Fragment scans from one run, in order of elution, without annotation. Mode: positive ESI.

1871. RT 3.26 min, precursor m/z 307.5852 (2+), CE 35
mz,intensity
76.0218,6
76.0397,18
84.0448,100
85.0399,4
85.0481,5
113.0344,6
130.0504,72
131.0455,10
140.0168,4
144.0114,4
149.0237,6
150.0034,4
150.0104,4
162.0222,8
177.0336,20
179.0490,11
231.0443,32
235.0211,7
243.0440,7
257.0775,10
309.0959,4
355.0754,16

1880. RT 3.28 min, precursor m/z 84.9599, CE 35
mz,intensity
56.9650,100
58.4588,84
65.0868,82
69.9438,98
76.3017,86
80.6994,90
81.8424,84

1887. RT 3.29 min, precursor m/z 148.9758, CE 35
mz,intensity
50.0176,3
56.9651,19
78.9973,14
83.9082,3
84.9601,100
93.0130,5
93.8601,4
97.0081,29
102.9707,9
106.9923,6
111.0238,20
125.0031,8

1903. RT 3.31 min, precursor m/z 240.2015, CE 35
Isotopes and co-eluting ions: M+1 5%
mz,intensity
80.8966,82
88.9075,92
139.1859,96
143.1707,100

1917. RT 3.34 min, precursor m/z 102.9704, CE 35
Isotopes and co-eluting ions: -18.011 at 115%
mz,intensity
50.1281,31
51.6672,29
52.1013,28
56.1541,29
56.4958,27
56.9650,91
60.0284,27
64.6715,26
73.3684,29
80.6187,30
84.9600,100
93.8171,31

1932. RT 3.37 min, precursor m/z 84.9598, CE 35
mz,intensity
54.2369,100
58.7682,97
61.5492,80
70.0683,88

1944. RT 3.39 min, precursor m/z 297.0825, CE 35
mz,intensity
61.0781,9
64.0612,9
73.0472,69
91.0576,39
200.0690,8
225.0437,27
229.0027,9
267.0001,100
281.0519,89
283.0310,100

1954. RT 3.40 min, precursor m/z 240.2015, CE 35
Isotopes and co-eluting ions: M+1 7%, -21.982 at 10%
mz,intensity
53.4884,39
55.6391,38
55.7899,47
58.8300,38
60.8025,48
64.0887,44
65.7462,40
87.7306,43
131.6776,43
173.5361,100
174.7499,41
184.5047,45
189.4480,39
197.2594,44

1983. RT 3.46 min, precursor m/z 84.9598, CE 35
mz,intensity
55.8291,100
62.1872,90
66.4956,85
67.7687,93
76.0564,94

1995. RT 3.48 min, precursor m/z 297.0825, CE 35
mz,intensity
73.0473,74
74.0087,9
77.9357,10
91.0576,30
91.9209,10
131.9220,12
207.9069,12
215.9634,11
225.0434,27
245.0575,10
265.0204,22
267.0002,70
281.0523,72
283.0317,100

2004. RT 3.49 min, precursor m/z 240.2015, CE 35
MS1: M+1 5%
mz,intensity
60.0529,100
62.0572,97
68.7887,85
69.1066,86
79.2383,85
135.8509,92
229.5490,92
232.5245,98

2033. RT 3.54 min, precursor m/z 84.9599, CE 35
mz,intensity
50.0975,64
54.5148,88
56.5629,65
56.9651,100
57.3078,70
63.4752,79
76.4470,66
79.3085,78
79.8790,68
81.5792,67

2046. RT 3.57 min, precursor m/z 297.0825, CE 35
mz,intensity
51.9229,10
73.0472,71
91.0576,35
118.0046,10
162.9590,10
225.0437,27
265.0207,12
267.0001,87
281.0522,72
283.0315,100

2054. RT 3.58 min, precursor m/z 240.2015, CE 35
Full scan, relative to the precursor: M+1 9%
mz,intensity
64.0075,76
96.0243,85
104.0088,80
136.0302,78
240.2029,100

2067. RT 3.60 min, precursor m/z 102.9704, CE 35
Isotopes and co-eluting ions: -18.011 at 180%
mz,intensity
56.9650,100
64.0780,36
84.9601,85

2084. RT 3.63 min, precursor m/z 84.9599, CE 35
mz,intensity
50.1309,90
68.8719,92
78.9345,100

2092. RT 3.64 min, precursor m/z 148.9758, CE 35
mz,intensity
56.9651,19
56.9967,3
60.9868,5
78.9973,13
84.0448,3
84.9601,100
97.0081,23
98.9758,3
102.9706,9
106.9922,5
111.0239,15
121.0078,3
125.0030,7
136.1599,3
139.0189,4

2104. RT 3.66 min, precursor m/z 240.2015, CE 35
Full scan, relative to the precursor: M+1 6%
mz,intensity
54.1743,51
93.7805,56
98.7658,42
173.5461,100
204.6853,51

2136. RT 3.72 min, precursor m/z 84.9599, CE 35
mz,intensity
68.0701,72
69.4529,69
69.9378,100
79.2608,80

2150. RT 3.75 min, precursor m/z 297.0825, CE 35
mz,intensity
58.0645,10
72.0719,11
73.0472,72
91.0577,38
105.0354,10
123.8356,11
150.1585,11
169.1621,11
173.9702,10
175.9760,11
214.0731,12
225.0435,17
266.9998,86
269.8243,10
281.0522,72
283.0314,100

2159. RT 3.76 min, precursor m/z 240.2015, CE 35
mz,intensity
101.9390,80
202.9159,93
212.1828,76
216.8126,87
240.2022,100

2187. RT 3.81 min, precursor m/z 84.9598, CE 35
mz,intensity
50.3445,82
54.0121,100
55.1616,85
67.5242,91
77.5036,96

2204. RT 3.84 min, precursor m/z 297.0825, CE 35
mz,intensity
57.9502,10
58.0172,11
58.0486,10
62.0657,10
73.0472,59
91.0577,36
95.0860,16
109.9117,11
129.1068,11
225.0430,17
267.0001,77
281.0527,73
283.0311,100

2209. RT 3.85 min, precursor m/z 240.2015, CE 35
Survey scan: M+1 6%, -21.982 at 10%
mz,intensity
58.0778,88
67.9567,100
88.9632,87
155.0171,100

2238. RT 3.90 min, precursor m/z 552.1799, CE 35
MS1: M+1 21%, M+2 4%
mz,intensity
137.0463,2
152.0573,100
284.1000,11

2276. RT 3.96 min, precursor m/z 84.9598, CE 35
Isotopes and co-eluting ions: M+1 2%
mz,intensity
55.6454,79
56.6683,75
57.2320,75
59.2527,82
62.0314,88
69.4479,75
72.0570,82
73.6647,90
78.2847,76
81.3170,100
81.8171,86

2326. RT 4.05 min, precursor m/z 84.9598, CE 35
mz,intensity
50.0434,78
52.0706,76
56.8962,96
56.9650,100
67.0545,100

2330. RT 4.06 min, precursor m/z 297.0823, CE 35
mz,intensity
73.0472,80
91.0576,28
149.9792,16
149.9970,19
225.0436,28
266.9991,71
281.0527,86
283.0311,100

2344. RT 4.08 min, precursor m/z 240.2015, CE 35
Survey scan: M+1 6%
mz,intensity
50.1681,81
58.9598,84
65.7566,92
102.2661,92
116.6526,89
118.6171,98
131.2204,84
145.4208,88
183.3438,96
191.2363,100
191.4669,82

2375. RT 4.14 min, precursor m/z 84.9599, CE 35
mz,intensity
53.4849,97
54.2643,91
57.6312,85
72.7680,88
82.8272,100

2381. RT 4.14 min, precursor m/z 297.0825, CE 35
mz,intensity
73.0472,84
85.0498,18
91.0576,32
133.8880,15
149.9763,16
149.9938,30
150.0023,26
150.0120,17
216.1506,17
225.0435,18
266.9997,85
274.7657,17
281.0520,68
283.0318,100
290.3295,16

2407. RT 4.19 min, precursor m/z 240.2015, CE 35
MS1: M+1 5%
mz,intensity
66.0534,88
110.9652,100
152.9539,99
217.2117,92

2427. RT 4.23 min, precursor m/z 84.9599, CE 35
mz,intensity
64.8057,100
69.9948,72
73.2293,84

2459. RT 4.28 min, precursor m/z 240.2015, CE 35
mz,intensity
91.0243,86
104.7229,83
137.3673,72
154.7251,100

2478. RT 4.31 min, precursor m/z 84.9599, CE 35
mz,intensity
56.1104,100
61.4268,82
66.8518,71
71.7104,81
80.8615,79

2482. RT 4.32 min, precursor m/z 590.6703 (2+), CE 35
mz,intensity
67.1956,10
97.0287,37
101.0574,10
109.0281,10
128.0710,18
138.0555,100
144.0660,16
168.0659,38
173.0930,62
186.0768,16
201.3919,10
292.6546,10
302.1354,36
304.9424,9
388.6703,44
389.1707,13
405.0121,10
445.1965,11
592.2709,13
662.8599,10
1091.0380,12
1096.5447,10

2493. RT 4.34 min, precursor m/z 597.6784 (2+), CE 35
mz,intensity
97.0289,51
126.0555,12
128.0711,17
138.0555,100
144.0661,20
168.0661,23
173.0927,57
186.0768,23
239.1035,16
284.1251,6
302.1357,26
329.1354,8
333.1779,9
373.1732,10
395.6784,57
396.1799,17
405.0111,9
445.1940,11
462.2213,12
516.2320,24
605.2801,37
606.2831,9

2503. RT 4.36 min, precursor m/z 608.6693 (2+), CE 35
mz,intensity
97.0289,6
128.0711,11
138.0555,10
173.0927,34
200.9331,29
216.9882,6
239.1036,9
249.0490,13
296.9546,11
302.1356,16
329.0156,14
333.1784,5
347.0264,16
373.1732,6
426.9929,100
427.9965,7
445.1944,7
462.2219,5
516.2317,10
605.2800,15
701.3010,5
790.3526,8

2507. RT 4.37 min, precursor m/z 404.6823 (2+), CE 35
mz,intensity
73.0470,16
91.0577,12
97.0286,11
126.0555,18
128.0712,26
138.0555,100
144.0659,22
168.0659,17
173.0927,55
173.1288,15
186.0764,10
239.1035,9
285.0110,9
286.0107,14
287.0083,12
302.1351,19
320.0724,15
356.0721,22
357.0692,28
445.1942,9
462.2227,10
516.2313,22

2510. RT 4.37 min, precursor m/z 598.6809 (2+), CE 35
mz,intensity
97.0289,55
126.0554,13
128.0711,21
138.0555,100
139.0588,18
144.0660,22
168.0661,23
173.0927,58
186.0767,22
239.1034,15
302.1355,21
303.1392,9
373.1729,9
395.6781,23
396.1800,29
396.6813,20
445.1921,9
462.2200,9
516.2326,14
517.2349,10
605.2796,23
606.2834,19

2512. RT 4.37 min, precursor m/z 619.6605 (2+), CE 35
mz,intensity
56.4656,3
97.0287,4
128.0711,3
138.0555,4
143.2538,3
173.0923,6
200.9329,22
216.9875,4
222.9148,6
249.0487,10
296.9548,7
302.1351,3
329.0156,13
347.0273,13
426.9929,100
427.9961,7
448.9746,23
617.2057,6
627.2600,7
812.3293,17
813.3346,10
1127.5651,3

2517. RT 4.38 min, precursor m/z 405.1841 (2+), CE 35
mz,intensity
72.0810,11
73.0470,17
84.0447,13
91.0576,9
97.0288,10
126.0554,14
128.0710,27
138.0555,100
144.0660,18
149.9983,8
168.0658,12
173.0925,44
173.1288,24
201.1241,11
205.0831,8
239.1030,14
287.0078,12
302.1359,14
320.0729,35
357.0696,23
445.1943,10
516.2327,16

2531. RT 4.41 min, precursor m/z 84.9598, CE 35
mz,intensity
52.3763,72
55.7729,77
56.9650,100
57.4008,73
74.3674,80

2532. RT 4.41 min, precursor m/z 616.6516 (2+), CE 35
mz,intensity
56.6062,8
73.2633,8
88.1394,8
97.0289,8
126.0556,10
138.0553,44
144.0660,13
173.0924,10
173.5482,23
186.0767,9
197.6888,7
320.0726,21
322.1171,14
379.1331,21
414.4455,9
414.6516,100
415.1532,24
442.9666,18
496.8912,8
508.3369,9
554.9092,8
851.4805,9

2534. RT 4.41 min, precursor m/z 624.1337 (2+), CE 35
mz,intensity
64.1706,15
87.9750,14
97.0289,64
112.9272,14
138.0555,100
140.6724,14
144.0654,17
149.9675,15
149.9753,19
149.9937,18
154.8912,13
156.2606,15
172.3729,16
186.0764,15
243.7682,16
247.7746,14
257.6740,13
453.1086,16
617.1995,16
790.5909,14
1030.6525,16
1115.3170,17

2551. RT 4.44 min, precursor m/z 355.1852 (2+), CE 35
mz,intensity
57.3945,20
58.7418,19
72.0810,47
73.0471,56
74.0241,23
84.0450,20
87.0556,41
91.0578,38
92.8436,20
110.0718,33
121.3251,21
133.0612,100
149.9733,28
149.9819,35
149.9995,28
173.5367,50
202.0975,21
209.1039,30
235.1196,29
285.0105,46
532.1824,20
671.8970,22

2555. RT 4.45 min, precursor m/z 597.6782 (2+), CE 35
mz,intensity
97.0289,48
126.0555,11
128.0712,16
138.0555,100
144.0661,22
168.0661,23
173.0927,56
186.0768,21
239.1035,14
284.1251,6
302.1356,25
329.1368,6
333.1789,7
373.1732,9
395.6784,55
396.1800,16
405.0103,7
445.1943,10
462.2210,13
516.2322,24
605.2803,39
606.2811,7

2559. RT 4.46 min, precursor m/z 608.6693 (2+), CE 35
mz,intensity
97.0288,6
128.0711,11
138.0555,12
173.0926,31
200.9331,30
216.9875,6
239.1030,7
249.0491,15
301.1408,4
302.1357,13
329.0155,9
347.0266,14
373.1732,6
426.9930,100
427.0260,5
427.9949,6
445.1941,5
462.2207,6
516.2323,9
605.2785,16
701.3008,7
790.3492,10

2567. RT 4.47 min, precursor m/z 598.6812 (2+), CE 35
mz,intensity
97.0289,46
126.0553,10
128.0712,20
138.0555,100
139.0586,12
144.0659,17
168.0660,22
173.0927,41
186.0767,18
239.1037,12
302.1360,16
303.1391,8
373.1729,6
395.6787,15
396.1800,24
396.6812,17
445.1948,8
516.2300,18
517.2346,8
605.2822,19
606.2833,20
607.2842,7

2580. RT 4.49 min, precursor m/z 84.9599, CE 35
mz,intensity
50.0701,100
50.5464,71
51.7920,81
56.0102,95
68.1264,76
73.1603,97
74.6494,75

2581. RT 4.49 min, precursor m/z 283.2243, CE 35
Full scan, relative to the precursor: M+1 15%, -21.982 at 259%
mz,intensity
57.0702,11
69.0701,8
71.0859,8
120.0811,9
125.0965,7
157.0058,6
218.8933,6
218.9437,7
277.2609,7
283.2256,100

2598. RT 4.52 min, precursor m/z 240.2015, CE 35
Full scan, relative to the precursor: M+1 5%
mz,intensity
50.0384,40
56.4811,35
57.4100,33
60.7622,40
71.8039,37
72.5692,37
101.0074,35
102.5982,37
125.6477,39
131.6814,39
173.5460,100
235.1384,37

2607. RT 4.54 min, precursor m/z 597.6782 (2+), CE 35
mz,intensity
97.0289,48
126.0555,12
128.0711,15
138.0555,100
139.0587,7
144.0661,21
168.0661,22
173.0927,56
186.0767,25
239.1035,18
284.1243,7
302.1361,20
333.1783,9
373.1729,10
395.6787,55
396.1790,17
405.0112,9
445.1940,12
462.2208,10
516.2321,25
517.2347,7
605.2800,40

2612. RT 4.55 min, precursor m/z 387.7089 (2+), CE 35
mz,intensity
64.6892,7
70.0654,8
73.0471,10
74.0603,9
84.0446,12
86.0967,24
101.0713,15
102.0556,8
104.1904,6
156.2104,7
187.1448,100
188.1484,7
201.0878,7
215.1397,21
285.0111,13
355.0710,16
356.0710,10
360.2015,17
409.5334,6
489.2452,9
560.2806,54
561.2848,13

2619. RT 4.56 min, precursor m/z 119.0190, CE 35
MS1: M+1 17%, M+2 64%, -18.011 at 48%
mz,intensity
63.0081,67
72.0810,98
86.9932,95
91.0547,100
105.0036,87

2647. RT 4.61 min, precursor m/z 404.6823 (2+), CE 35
mz,intensity
73.0472,9
84.0449,13
91.0576,6
96.0446,7
98.0604,6
126.0554,29
128.0711,31
138.0555,100
139.0589,6
144.0661,21
168.0662,17
173.0927,54
186.0766,12
239.1031,17
302.1360,19
356.0718,8
357.0689,11
373.1728,8
445.1955,10
462.2232,6
516.2326,17
605.2803,9

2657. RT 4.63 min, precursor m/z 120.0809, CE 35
mz,intensity
50.2386,66
55.5077,60
56.1181,60
65.0627,68
66.5119,55
90.9152,57
95.4382,63
120.0812,100

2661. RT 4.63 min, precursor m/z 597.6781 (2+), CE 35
mz,intensity
97.0289,51
126.0554,12
128.0709,17
138.0554,100
144.0660,13
168.0661,23
173.0925,49
186.0768,21
239.1035,13
244.1298,7
284.1249,7
302.1364,20
329.1358,7
333.1779,10
373.1737,9
395.6781,61
396.1797,16
427.1811,6
445.1942,8
462.2215,17
516.2318,26
605.2815,44

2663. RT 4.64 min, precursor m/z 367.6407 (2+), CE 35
mz,intensity
64.9103,8
83.0606,9
84.0448,39
102.0554,26
108.5607,12
124.5676,9
130.0502,32
148.0608,23
165.0727,11
168.0656,9
175.2783,10
214.0712,14
216.1139,100
217.1173,16
269.1622,8
313.9063,8
345.1570,19
458.1807,12
460.5963,9
617.2993,9
635.1780,8
712.9303,10

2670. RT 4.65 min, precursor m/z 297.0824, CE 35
mz,intensity
66.9254,22
67.0546,22
69.9055,22
73.0471,84
89.0344,25
91.0578,43
150.0000,32
266.9999,79
281.0524,92
283.0316,100

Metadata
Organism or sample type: Vibrio cholerae
MS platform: Thermo Fusion Orbitrap
Study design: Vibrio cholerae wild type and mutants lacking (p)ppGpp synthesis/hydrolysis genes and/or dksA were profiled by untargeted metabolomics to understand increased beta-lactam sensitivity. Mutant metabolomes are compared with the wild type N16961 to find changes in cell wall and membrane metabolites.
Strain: N16961 background
Method: rp pos
Material: bacterial cells
Sample: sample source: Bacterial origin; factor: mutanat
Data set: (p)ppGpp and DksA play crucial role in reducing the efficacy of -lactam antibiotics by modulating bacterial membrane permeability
